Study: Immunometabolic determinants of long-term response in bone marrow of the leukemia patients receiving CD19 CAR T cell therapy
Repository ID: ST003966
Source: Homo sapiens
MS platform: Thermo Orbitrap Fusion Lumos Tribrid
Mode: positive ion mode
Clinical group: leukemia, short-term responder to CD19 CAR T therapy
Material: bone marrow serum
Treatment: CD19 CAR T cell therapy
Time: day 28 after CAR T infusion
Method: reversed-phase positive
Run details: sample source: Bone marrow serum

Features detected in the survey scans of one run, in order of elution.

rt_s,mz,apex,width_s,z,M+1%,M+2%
724,774.5381,8.6e5,9,-,-,-
725,299.2584,2.7e6,6,-,-,-
725,328.2119,1.1e6,64,-,-,-
725,621.4977,1.4e6,11,-,-,-
727,684.2029,1.1e6,8,1,53,39
728,642.5665,1.9e6,11,-,-,-
728,614.5353,2.5e6,10,1,42,-
729,111.0202,6.3e6,3,-,-,-
730,510.4878,1.4e6,5,1,44,-
730,741.5230,8.2e5,25,-,-,-
731,178.2876,2.3e6,9,-,-,-
731,465.4300,9.4e5,3,-,-,-
731,281.2475,2.3e6,12,-,-,-
731,263.2370,1.2e6,10,-,-,-
731,597.4492,1.2e6,5,1,44,-
731,597.5088,1.1e6,15,-,-,-
731,643.5700,9.7e5,12,-,-,-
732,111.0202,5.1e6,16,-,-,-
732,706.4959,4.5e6,2,1,44,-
732,111.0917,2.3e6,5,-,-,-
732,112.0869,2.0e6,4,-,-,-
732,721.5072,1.1e6,9,-,-,-
732,324.3261,8.2e5,2,-,-,-
732,763.5195,8.2e5,2,-,-,-
735,730.2448,3.7e6,3,1,60,49
735,355.0699,1.6e6,4,-,-,-
735,429.0888,1.2e6,4,1,41,-
735,952.3005,1.1e6,6,1,70,71
735,445.1200,1.1e6,4,-,-,-
735,707.1688,8.4e5,3,-,-,-
736,850.2506,5.9e6,5,1,72,68
736,736.5427,3.8e6,9,1,55,-
736,924.2692,3.1e6,7,1,75,80
736,551.3283,2.2e6,9,1,40,-
736,1370.9556,1.7e6,5,1,102,52
736,878.2813,1.7e6,5,1,80,70
736,495.2654,1.4e6,7,-,-,-
736,1342.9230,1.3e6,4,1,100,-
736,927.2680,1.2e6,7,-,-,-
736,371.1012,1.1e6,4,-,-,-
736,178.2902,2.4e6,5,-,-,-
738,430.3801,2.8e6,6,1,37,-
738,429.3728,1.7e6,6,-,-,-
738,579.4980,1.3e6,10,1,46,-
740,111.0917,2.0e6,3,-,-,-
746,178.2882,2.0e6,3,-,-,-
746,599.4648,8.8e5,25,-,-,-
749,178.2878,1.9e6,2,-,-,-
750,178.2906,1.0e6,4,-,-,-
751,111.0916,3.8e6,5,-,-,-
751,165.1134,1.8e6,4,-,-,-
753,178.2873,1.9e6,5,-,-,-
753,460.2036,8.2e5,43,-,-,-
754,559.5170,1.3e6,10,1,38,-
754,582.5931,1.1e6,10,-,-,-
755,149.0961,2.8e6,79,-,-,-
758,463.0614,3.5e6,5,1,24,34
758,485.0432,9.1e5,5,-,-,-
759,507.0251,1.5e6,5,1,30,39
759,1223.3423,1.1e6,19,-,-,-
759,121.1011,1.4e6,32,-,-,-
759,409.1835,8.7e5,18,-,-,-
761,355.1732,9.0e5,24,-,-,-
761,169.0859,1.9e6,21,-,-,-
761,119.0855,9.0e5,25,-,-,-
762,378.2123,1.8e6,35,-,-,-
762,575.4650,1.3e6,4,1,37,-
762,411.1993,1.2e6,20,-,-,-
762,294.1338,9.3e5,27,-,-,-
762,1150.3213,8.4e5,14,-,-,-
762,436.2541,8.8e5,25,-,-,-
762,346.1860,8.4e5,14,-,-,-
763,137.0961,2.0e6,33,-,-,-
763,1294.3625,1.6e6,24,1,106,-
763,804.8168,1.5e6,26,1,54,-
763,266.1386,1.4e6,21,-,-,-
763,179.1067,1.0e6,27,-,-,-
763,1220.3435,9.4e5,13,1,112,-
763,1147.3264,8.8e5,23,-,-,-
763,367.2098,8.5e5,26,-,-,-
763,123.0804,6.5e6,19,-,-,-
763,353.1572,2.0e6,27,-,-,-
763,139.0753,1.6e6,27,-,-,-
763,290.1602,1.6e6,31,-,-,-
763,601.4802,1.5e6,7,1,42,-
763,334.1861,1.4e6,26,-,-,-
763,377.1665,1.3e6,78,-,-,-
763,183.1016,1.0e6,30,-,-,-
763,832.8481,9.9e5,54,1,72,-
763,281.2474,8.8e5,4,-,-,-
763,455.2255,8.6e5,26,-,-,-
763,267.1590,8.5e5,27,-,-,-
763,441.2097,8.4e5,22,-,-,-
764,274.1650,1.4e6,35,-,-,-
764,309.1312,1.2e6,26,-,-,-
764,445.1777,1.2e6,21,-,-,-
764,153.0910,1.1e6,25,-,-,-
765,1148.3243,1.1e6,20,1,80,-
765,316.1756,1.1e6,36,-,-,-
765,339.1415,1.0e6,26,-,-,-
765,1146.3262,9.4e5,19,-,-,-
765,453.2096,8.9e5,20,-,-,-
766,383.1678,9.0e5,25,-,-,-
767,1222.3427,1.0e6,32,-,-,-
767,390.2123,9.1e5,20,-,-,-
767,603.4959,8.2e5,11,-,-,-
767,178.2897,2.9e6,3,-,-,-
767,325.2007,8.7e5,26,-,-,-
767,909.2580,8.3e5,24,-,-,-
768,339.1786,8.7e5,24,-,-,-
769,325.1627,9.4e5,43,-,-,-
770,367.1728,1.5e6,30,-,-,-
770,908.2581,1.3e6,19,-,-,-
770,323.1467,1.7e6,38,-,-,-
770,311.1471,1.4e6,31,-,-,-
770,395.2047,1.1e6,37,-,-,-
770,351.1781,1.1e6,38,-,-,-
770,295.1523,8.8e5,39,-,-,-
770,341.1574,8.8e5,19,-,-,-
771,906.2589,1.7e6,25,-,-,-
771,337.1625,1.3e6,38,-,-,-
771,369.1888,9.3e5,20,-,-,-
771,724.5276,1.2e6,16,1,44,-
771,497.2726,9.6e5,27,-,-,-
773,439.2305,1.2e6,31,-,-,-
773,1072.3085,8.6e5,17,-,-,-
773,758.5691,1.5e6,11,1,56,-
774,907.2596,1.4e6,26,-,-,-
774,768.5536,1.4e6,14,1,41,-
774,766.5337,1.2e6,11,-,-,-
774,701.5600,8.7e5,9,-,-,-
774,295.1155,1.3e6,34,-,-,-
775,764.5231,2.9e6,9,-,-,-
775,381.1885,1.7e6,35,-,-,-
775,202.2165,4.2e6,7,1,11,-
775,750.5433,1.2e6,17,1,46,-
775,397.1835,1.2e6,20,-,-,-
775,761.5886,1.1e6,12,-,-,-
775,1074.3060,8.9e5,16,-,-,-
775,365.1938,8.8e5,40,-,-,-
775,279.1204,8.3e5,20,-,-,-
776,467.2620,8.4e5,15,-,-,-
777,130.1590,2.6e6,12,-,-,-
777,226.9517,1.8e6,4,-,-,-
777,780.5530,1.7e6,11,1,54,-
777,790.5383,1.6e6,10,1,49,-
777,173.2013,1.2e6,4,-,-,-
777,496.3400,6.4e6,10,-,-,-
777,138.0913,4.1e6,5,-,-,-
777,760.5846,2.6e6,13,-,-,-
777,145.1699,2.3e6,7,-,-,-
777,782.5685,2.1e6,13,1,40,-
777,220.1334,1.5e6,9,-,-,-
777,186.2218,1.5e6,6,-,-,-
777,546.3551,1.5e6,11,-,-,-
777,222.1491,1.4e6,4,-,-,-
777,308.1860,1.4e6,3,-,-,-
777,128.1433,1.1e6,8,-,-,-
777,784.5830,9.6e5,10,1,56,-
777,756.5543,9.3e5,13,-,-,-
777,118.1226,8.9e5,9,-,-,-
777,1073.3090,8.5e5,18,-,-,-
777,238.1439,8.4e5,10,-,-,-
778,194.1176,6.3e6,3,-,-,-
778,180.1020,2.8e6,2,-,-,-
778,250.1438,2.8e6,2,-,-,-
778,234.1491,2.8e6,2,-,-,-
778,490.2800,2.5e6,2,-,-,-
778,272.1499,1.8e6,5,-,-,-
778,525.3746,1.1e6,10,-,-,-
779,127.9671,4.9e6,2,-,-,-
779,120.0255,2.3e6,4,-,-,-
779,442.8140,5.8e6,6,-,-,-
779,440.8183,5.4e6,5,-,-,-
779,109.5152,5.4e6,5,-,-,-
779,561.7520,5.4e6,6,-,-,-
779,591.7432,4.8e6,6,-,-,-
779,187.9810,4.8e6,4,-,-,-
779,462.8282,4.5e6,2,-,-,-
779,630.7732,4.5e6,5,-,-,-
779,439.8204,4.2e6,4,-,-,-
779,126.9675,4.2e6,5,-,-,-
779,481.8449,4.1e6,6,-,-,-
779,336.9083,3.9e6,5,-,-,-
779,226.0123,3.9e6,2,-,-,-
779,251.8605,3.8e6,5,-,-,-
779,738.6762,3.7e6,5,-,-,-
779,306.9172,3.0e6,7,-,-,-
779,443.8121,2.8e6,7,-,-,-
779,112.5161,2.8e6,6,-,-,-
779,813.6030,2.7e6,6,-,-,-
779,812.6053,2.7e6,5,-,-,-
779,120.9649,2.5e6,5,-,-,-
779,107.0190,2.5e6,7,-,-,-
779,106.5201,2.5e6,4,-,-,-
779,149.9516,2.3e6,3,-,-,-
779,182.0223,2.2e6,4,-,-,-
779,142.9805,2.2e6,5,-,-,-
779,132.0350,1.9e6,5,-,-,-
779,250.8631,1.8e6,6,-,-,-
